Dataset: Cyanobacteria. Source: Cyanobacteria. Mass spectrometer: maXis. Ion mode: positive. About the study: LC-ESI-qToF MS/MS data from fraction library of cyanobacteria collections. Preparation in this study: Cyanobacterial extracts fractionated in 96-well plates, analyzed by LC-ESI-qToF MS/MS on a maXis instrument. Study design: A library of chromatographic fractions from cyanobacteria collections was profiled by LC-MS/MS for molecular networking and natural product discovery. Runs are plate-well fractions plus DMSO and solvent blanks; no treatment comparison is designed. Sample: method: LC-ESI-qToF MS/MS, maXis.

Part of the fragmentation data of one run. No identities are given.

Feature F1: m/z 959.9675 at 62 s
m/z	959.966	957.981	957.719	884.487	879.687	864.095	860.185	852.990	824.149	822.567	813.112	811.563	800.578	787.638	774.072	740.779	690.752	132.985
Rel. Int.	1.00	0.05	0.03	0.03	0.03	0.04	0.04	0.03	0.04	0.03	0.03	0.04	0.03	0.03	0.04	0.03	0.04	0.03

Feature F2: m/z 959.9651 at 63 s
m/z	959.960	957.991	914.530	892.603	866.676	858.748	851.775	848.136	843.679	820.176	814.735	809.624	797.848	787.156	772.090	770.796	756.643	716.745	597.932	595.486	508.933
Rel. Int.	1.00	0.04	0.08	0.06	0.07	0.05	0.08	0.05	0.06	0.06	0.08	0.07	0.06	0.07	0.06	0.05	0.06	0.07	0.06	0.05	0.05

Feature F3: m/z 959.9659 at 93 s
m/z	959.966	957.991	887.502	887.033	885.943	857.314	838.605	834.333	806.682	805.337	803.040	789.207	781.170	744.842	744.641	735.155	726.664	455.855	420.465	417.852	335.205
Rel. Int.	1.00	0.04	0.05	0.06	0.06	0.05	0.05	0.05	0.05	0.05	0.05	0.08	0.05	0.06	0.05	0.06	0.06	0.05	0.04	0.07	0.04

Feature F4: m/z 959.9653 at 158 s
m/z	959.963	958.451	918.568	912.774	898.208	891.646	881.724	872.764	865.581	858.166	854.258	846.578	844.674	844.391	840.941	825.801	816.316	806.773	781.138	772.237	772.107	769.979	752.592	746.875	735.674	715.770	707.471	696.718	650.388	591.554	474.026	449.866	347.250	263.132
Rel. Int.	1.00	0.04	0.04	0.04	0.05	0.04	0.03	0.04	0.04	0.04	0.03	0.03	0.04	0.04	0.04	0.05	0.04	0.04	0.04	0.05	0.04	0.04	0.04	0.04	0.04	0.05	0.04	0.04	0.04	0.05	0.05	0.05	0.03	0.05

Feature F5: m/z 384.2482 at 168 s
m/z	384.248	382.270	368.240	367.246	366.240	366.088	363.966	354.160	349.028	336.982	332.212	330.007	323.917	321.864	309.102	308.975	307.138	302.925	295.213	279.343	269.103	249.098	232.997	230.960	226.127	225.123	208.112	207.114	185.126	179.117	165.091	155.114	154.112	151.040	141.080	139.089
Rel. Int.	0.49	0.11	0.15	0.18	0.71	0.09	0.09	0.10	0.09	0.09	0.09	0.09	0.09	0.09	0.09	0.13	0.08	0.10	0.10	0.09	0.10	0.09	0.09	0.09	0.14	1.00	0.09	0.47	0.10	0.20	0.09	0.09	0.08	0.08	0.09	0.09

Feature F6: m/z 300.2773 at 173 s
m/z	300.277	291.754	288.083	288.053	285.192	284.356	270.103	269.939	263.729	260.967	259.098	257.248	254.134	253.135	251.063	247.092	244.051	240.987	234.095	228.098	223.945	220.104	219.097	217.111	212.984	207.022	199.078	176.959	162.977	151.043	142.156	139.012	135.051	130.065	101.004
Rel. Int.	1.00	0.05	0.05	0.07	0.05	0.06	0.05	0.06	0.06	0.06	0.05	0.08	0.05	0.06	0.05	0.05	0.06	0.06	0.05	0.05	0.05	0.07	0.14	0.06	0.05	0.05	0.06	0.05	0.05	0.06	0.05	0.05	0.09	0.10	0.06

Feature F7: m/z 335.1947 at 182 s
m/z	335.194	333.204	333.131	333.068	332.930	332.331	319.066	317.141	314.899	304.159	303.046	302.097	291.091	289.101	288.171	276.913	271.177	265.017	262.167	258.976	257.140	255.116	254.877	253.135	253.100	244.084	239.017	230.083	223.090	213.167	182.009	178.128	162.074	140.150	127.074	119.090
Rel. Int.	1.00	0.18	0.06	0.06	0.06	0.07	0.06	0.07	0.06	0.05	0.06	0.06	0.06	0.06	0.06	0.05	0.07	0.06	0.06	0.06	0.05	0.13	0.07	0.07	0.06	0.05	0.05	0.05	0.07	0.05	0.06	0.07	0.06	0.06	0.05	0.06

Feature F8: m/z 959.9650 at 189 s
m/z	959.973	957.582	898.655	885.576	872.945	869.637	868.042	865.908	863.257	861.878	854.449	854.391	847.337	846.775	836.968	822.657	776.565	749.205	703.416	695.289	678.429	664.396	651.799	651.479	605.211	597.066	587.055	584.771	572.919	495.201	493.285	399.207	356.219	339.174	317.171	286.104
Rel. Int.	1.00	0.08	0.10	0.08	0.09	0.09	0.08	0.09	0.10	0.08	0.12	0.08	0.07	0.08	0.08	0.11	0.10	0.09	0.07	0.10	0.08	0.07	0.07	0.10	0.08	0.08	0.10	0.11	0.08	0.10	0.09	0.08	0.08	0.08	0.07	0.08

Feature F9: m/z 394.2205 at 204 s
m/z	394.221	376.211	334.123	306.126	280.105	279.161	279.102	278.101	245.187	223.079	222.073	194.078	193.071	192.068	181.047	138.053
Rel. Int.	0.95	0.07	0.02	0.03	0.06	0.04	0.16	1.00	0.02	0.06	0.06	0.03	0.05	0.02	0.06	0.09

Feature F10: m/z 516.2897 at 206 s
m/z	516.293	514.769	514.278	513.786	513.285	506.287	504.292	485.237	475.249	471.183	466.490	463.292	440.749	437.161	433.222	414.417	408.209	398.853	392.226	357.705	344.189	337.161	335.686	324.659	318.164	315.168	301.168	298.944	291.142	289.135	271.131	227.110	211.126	195.110	158.030	119.093
Rel. Int.	0.50	0.09	0.24	0.60	1.00	0.09	0.11	0.09	0.10	0.09	0.09	0.09	0.14	0.09	0.09	0.12	0.13	0.11	0.09	0.10	0.13	0.09	0.10	0.08	0.10	0.12	0.09	0.09	0.12	0.17	0.09	0.10	0.09	0.11	0.09	0.09

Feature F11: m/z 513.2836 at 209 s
m/z	513.283	510.283	497.765	469.211	463.281	451.243	441.253	440.741	439.230	438.714	432.732	401.206	398.372	383.220	372.142	364.183	356.699	347.183	344.687	334.184	321.011	317.671	316.162	300.198	299.192	299.161	288.915	288.212	273.137	255.103	227.071	223.100	212.110	210.048	157.138	100.112
Rel. Int.	1.00	0.06	0.04	0.05	0.04	0.06	0.04	0.04	0.04	0.04	0.04	0.04	0.04	0.04	0.04	0.04	0.05	0.04	0.04	0.04	0.05	0.04	0.04	0.06	0.05	0.04	0.04	0.04	0.04	0.04	0.04	0.04	0.04	0.07	0.04	0.06

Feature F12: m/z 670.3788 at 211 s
m/z	670.376	626.220	594.748	590.731	535.264	532.261	527.272	522.310	516.279	510.304	509.293	492.281	491.280	491.179	487.247	469.304	433.735	419.229	397.214	396.210	391.243	382.203	378.201	376.350	366.183	356.208	339.192	321.180	315.069	291.142	269.116	256.099	183.942	136.041	134.100	128.978
Rel. Int.	0.83	0.03	0.03	0.03	0.04	0.04	0.04	0.06	0.03	0.05	0.14	0.06	0.25	0.04	0.03	0.07	0.03	0.04	0.24	1.00	0.06	0.03	0.04	0.03	0.05	0.03	0.04	0.11	0.03	0.03	0.04	0.03	0.03	0.03	0.04	0.05

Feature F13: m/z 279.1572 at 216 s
m/z	279.159	277.178	263.752	263.199	263.170	261.082	259.204	251.921	246.126	242.945	240.988	235.113	234.955	231.044	219.080	219.024	215.928	207.076	205.196	203.139	200.930	199.069	198.960	195.914	193.085	176.088	176.025	151.008	147.111	139.111	137.057	135.111	135.054	134.070	121.064	107.890
Rel. Int.	1.00	0.36	0.09	0.10	0.07	0.07	0.09	0.09	0.09	0.08	0.08	0.09	0.09	0.07	0.08	0.08	0.07	0.08	0.08	0.08	0.08	0.09	0.07	0.08	0.09	0.10	0.08	0.08	0.08	0.08	0.07	0.08	0.09	0.10	0.08	0.08

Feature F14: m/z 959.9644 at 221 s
m/z	959.964	956.564	924.974	918.616	914.597	913.099	905.530	902.920	875.930	872.358	869.650	860.447	857.326	845.681	827.964	822.835	804.643	791.877	771.631	761.799	744.481	742.334	727.040	683.385	680.344	652.379	630.378	624.195	577.775	567.387	539.981	470.310	469.310	233.155	161.039	134.929
Rel. Int.	1.00	0.13	0.10	0.08	0.09	0.11	0.10	0.10	0.10	0.09	0.09	0.09	0.09	0.10	0.10	0.09	0.10	0.09	0.11	0.12	0.16	0.11	0.09	0.11	0.09	0.11	0.11	0.09	0.09	0.09	0.09	0.10	0.27	0.09	0.08	0.10

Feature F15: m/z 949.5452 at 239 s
m/z	945.970	944.989	901.037	897.002	896.001	877.520	875.069	871.934	868.531	867.144	858.217	855.392	850.700	848.113	846.786	845.807	836.266	824.456	822.491	814.496	808.962	784.662	779.119	761.419	732.227	729.859	725.827	717.757	689.721	661.311	659.740	651.357	517.940	408.265	265.124	255.144
Rel. Int.	0.68	0.96	1.00	0.85	0.74	0.68	0.72	0.78	0.72	0.76	0.89	0.96	0.76	0.74	0.76	0.72	0.67	0.81	0.87	0.68	0.67	0.78	0.89	0.94	0.83	0.70	0.96	0.78	0.65	0.65	0.65	0.72	0.67	0.65	0.70	0.85

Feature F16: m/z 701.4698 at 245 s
m/z	699.406	698.410	685.248	636.724	620.198	598.097	586.920	584.343	528.297	525.382	517.016	436.242	434.970	431.065	392.865	392.218	370.427	365.201	364.233	363.231	362.230	350.208	345.227	344.219	322.238	308.151	301.189	295.153	283.119	282.162	248.163	247.173	202.958	196.952	194.083	141.057
Rel. Int.	0.06	0.11	0.04	0.03	0.04	0.03	0.03	0.05	0.04	0.04	0.03	0.04	0.05	0.04	0.04	0.03	0.03	0.05	0.03	0.32	1.00	0.04	0.07	0.53	0.04	0.04	0.04	0.07	0.03	0.04	0.04	0.04	0.03	0.03	0.04	0.03

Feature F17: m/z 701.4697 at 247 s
m/z	701.478	699.415	698.401	517.292	364.236	363.233	362.231	346.217	345.223	344.221	322.235	194.076	182.041
Rel. Int.	0.04	0.04	0.06	0.02	0.03	0.21	1.00	0.02	0.07	0.37	0.02	0.02	0.02

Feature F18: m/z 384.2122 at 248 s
m/z	384.212	382.238	380.928	377.448	372.733	367.272	367.246	367.037	366.260	364.053	358.198	354.201	349.702	343.211	342.223	323.246	322.236	319.077	306.121	262.154	250.079	241.161	226.122	216.063	209.123	196.179	177.170	160.034	151.020	144.107	142.083	140.080	138.019	137.968	105.066	92.862
Rel. Int.	1.00	0.05	0.06	0.06	0.07	0.13	0.04	0.06	0.05	0.07	0.05	0.05	0.07	0.06	0.07	0.06	0.05	0.06	0.06	0.05	0.05	0.07	0.07	0.06	0.06	0.08	0.07	0.34	0.06	0.06	0.07	0.05	0.07	0.06	0.07	0.07

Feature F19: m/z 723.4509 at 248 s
m/z	723.447	710.433	705.454	703.440	696.323	631.091	588.174	587.180	571.438	565.951	556.657	555.676	554.555	551.307	517.292	472.069	430.445	419.037	402.223	385.212	384.211	383.286	376.682	364.179	362.233	348.214	347.095	322.233	288.023	216.059	192.823	182.124	180.185	160.034	114.058	92.102
Rel. Int.	0.52	0.09	0.12	0.10	0.08	0.09	0.10	0.08	0.08	0.08	0.11	0.09	0.09	0.09	0.10	0.09	0.09	0.08	0.11	0.47	1.00	0.08	0.12	0.09	0.37	0.11	0.11	0.33	0.09	0.15	0.09	0.11	0.09	0.50	0.09	0.08

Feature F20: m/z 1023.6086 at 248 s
m/z	1023.608	1021.787	975.738	966.583	964.560	963.881	943.990	903.422	887.875	866.430	768.455	767.456	750.365	686.379	663.555	660.932	639.867	636.162	624.214	576.120	568.022	556.028	531.256	527.140	520.584	457.092	452.208	384.210	348.237	259.143	216.062
Rel. Int.	1.00	0.07	0.08	0.06	0.06	0.05	0.10	0.06	0.07	0.06	0.06	0.05	0.08	0.06	0.05	0.06	0.05	0.04	0.06	0.06	0.06	0.06	0.06	0.07	0.06	0.07	0.08	0.06	0.06	0.06	0.06

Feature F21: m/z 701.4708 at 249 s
m/z	701.472	364.237	363.235	362.856	362.232	345.223	344.219	322.237
Rel. Int.	0.05	0.04	0.40	0.02	1.00	0.06	0.22	0.03

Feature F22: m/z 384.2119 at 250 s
m/z	384.212	376.168	368.228	366.309	366.263	366.176	364.175	352.256	349.691	349.274	349.193	342.713	322.241	320.223	307.184	305.254	273.898	270.129	268.832	254.131	246.048	240.133	235.107	216.058	214.080	161.041	160.033	143.083	142.087	139.999	139.073	138.024	133.104	111.045	109.971	106.951
Rel. Int.	1.00	0.04	0.05	0.05	0.11	0.04	0.05	0.05	0.06	0.05	0.05	0.06	0.09	0.06	0.04	0.04	0.05	0.04	0.07	0.04	0.05	0.05	0.05	0.10	0.04	0.08	0.37	0.05	0.08	0.04	0.05	0.06	0.05	0.05	0.04	0.07

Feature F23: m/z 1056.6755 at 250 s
m/z	1056.673	1006.852	745.430	723.457	722.410	719.439	718.439	717.434	699.422	682.419	681.405	677.507	660.574	576.178	550.290	549.286	540.249	535.149	532.288	531.275	529.820	511.266	494.266	493.255	476.257	475.249	399.148	384.209	381.132	379.764	378.203	362.232	325.106	323.247	269.087	160.040
Rel. Int.	0.22	0.09	0.10	0.42	0.08	0.14	0.40	0.93	0.21	0.12	0.47	0.09	0.09	0.09	0.17	0.54	0.09	0.09	0.16	0.27	0.09	0.11	0.19	0.22	0.11	0.16	0.14	1.00	0.21	0.09	0.11	0.14	0.17	0.10	0.13	0.10

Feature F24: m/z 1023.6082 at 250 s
m/z	1023.606	1021.562	1013.362	995.660	956.455	939.390	910.526	910.382	896.496	894.286	768.472	767.467	745.427	717.419	696.444	669.377	651.393	641.297	556.708	547.812	521.273	514.305	511.046	502.697	495.038	461.704	454.755	453.521	408.237	399.147	389.130	363.241	336.007	216.059	208.775	45.056
Rel. Int.	1.00	0.04	0.04	0.05	0.04	0.04	0.04	0.04	0.04	0.04	0.04	0.05	0.06	0.04	0.05	0.04	0.04	0.04	0.04	0.05	0.04	0.06	0.05	0.05	0.04	0.04	0.05	0.04	0.04	0.05	0.04	0.04	0.04	0.04	0.05	0.04

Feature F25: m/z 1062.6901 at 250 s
m/z	1058.658	1016.742	745.441	726.407	725.454	724.566	724.456	723.449	722.549	721.428	719.929	718.432	717.445	704.440	682.407	643.947	640.073	581.272	549.273	540.823	532.275	524.260	389.112	388.180	386.216	386.128	385.215	384.210	375.953	362.229	344.216	286.121	233.018	194.077	160.032	90.077
Rel. Int.	0.04	0.05	0.09	0.06	0.10	0.04	0.38	0.60	0.04	0.04	0.04	0.09	0.06	0.04	0.05	0.04	0.04	0.04	0.08	0.04	0.12	0.04	0.05	0.04	0.04	0.04	0.26	1.00	0.04	0.14	0.04	0.04	0.04	0.04	0.06	0.05

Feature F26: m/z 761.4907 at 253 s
m/z	733.148	718.104	706.396	595.549	577.626	577.329	554.119	517.758	492.790	447.985	439.853	425.282	424.904	424.267	423.255	422.249	414.162	387.212	365.239	363.271	362.228	353.123	352.144	339.115	308.140	307.134	306.132	288.928	279.117	264.033	260.120	236.094	166.084	165.134	164.068	164.031
Rel. Int.	0.05	0.06	0.05	0.06	0.05	0.06	0.05	0.07	0.06	0.05	0.05	0.05	0.06	0.05	0.15	1.00	0.06	0.06	0.05	0.07	0.10	0.05	0.06	0.06	0.05	0.11	0.56	0.05	0.05	0.05	0.05	0.07	0.07	0.06	0.09	0.06

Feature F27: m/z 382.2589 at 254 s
m/z	380.194	373.729	367.258	366.268	362.896	360.243	357.930	352.226	351.028	350.711	350.207	342.210	341.702	341.211	321.664	317.806	315.355	309.224	306.281	305.070	282.128	278.200	273.107	240.127	224.135	221.156	216.065	203.105	196.078	186.836	183.130	175.126	166.097	144.108	114.058	97.995
Rel. Int.	0.39	0.38	0.51	1.00	0.51	0.54	0.38	0.42	0.38	0.78	0.51	0.45	0.76	0.48	0.40	0.48	0.37	0.37	0.43	0.37	0.49	0.42	0.39	0.36	0.42	0.44	0.40	0.42	0.43	0.46	0.40	0.39	0.43	0.45	0.38	0.37

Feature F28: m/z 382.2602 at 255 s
m/z	382.260	378.201	360.182	359.144	342.208	341.708	341.208	338.419	332.869	317.153	298.906	294.207	290.155	287.131	266.143	260.928	255.208	242.077	240.124	238.882	238.097	237.153	221.154	217.073	183.133	172.073	161.044	160.035	144.105	142.085	133.065	132.987	107.964	95.083	80.092	65.989
Rel. Int.	0.89	0.28	0.62	0.30	0.29	0.27	0.32	0.30	0.28	0.29	0.31	0.31	0.31	0.36	0.40	0.31	0.28	0.32	0.27	0.29	0.39	0.32	0.45	0.27	0.34	0.34	0.27	1.00	0.61	0.43	0.29	0.33	0.27	0.34	0.34	0.34

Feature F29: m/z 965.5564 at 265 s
m/z	965.564	964.050	963.959	963.668	963.545	963.213	961.993	961.938	960.949	959.442	945.535	900.570	894.494	885.457	874.104	858.176	850.984	839.198	836.145	801.635	744.776	738.261	695.703	683.280	626.374	612.346	456.999	434.858	362.217	299.195
Rel. Int.	0.44	0.06	0.06	0.05	1.00	0.06	0.06	0.05	0.07	0.06	0.06	0.07	0.09	0.06	0.07	0.09	0.06	0.07	0.08	0.07	0.07	0.06	0.06	0.06	0.07	0.06	0.07	0.09	0.08	0.06

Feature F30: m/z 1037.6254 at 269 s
m/z	1037.622	1035.346	1031.046	987.550	975.769	961.849	960.799	960.127	957.816	956.565	954.670	949.603	947.250	943.979	932.124	927.669	916.042	900.971	888.682	884.196	856.696	846.172	835.092	801.855	793.463	752.810	710.306	652.862	566.216	413.227	407.268	397.272	362.226	360.885	307.138	302.070
Rel. Int.	1.00	0.02	0.02	0.02	0.02	0.02	0.02	0.02	0.02	0.02	0.02	0.02	0.02	0.03	0.02	0.02	0.02	0.02	0.02	0.02	0.02	0.02	0.02	0.02	0.02	0.02	0.02	0.02	0.02	0.02	0.01	0.02	0.02	0.02	0.02	0.02
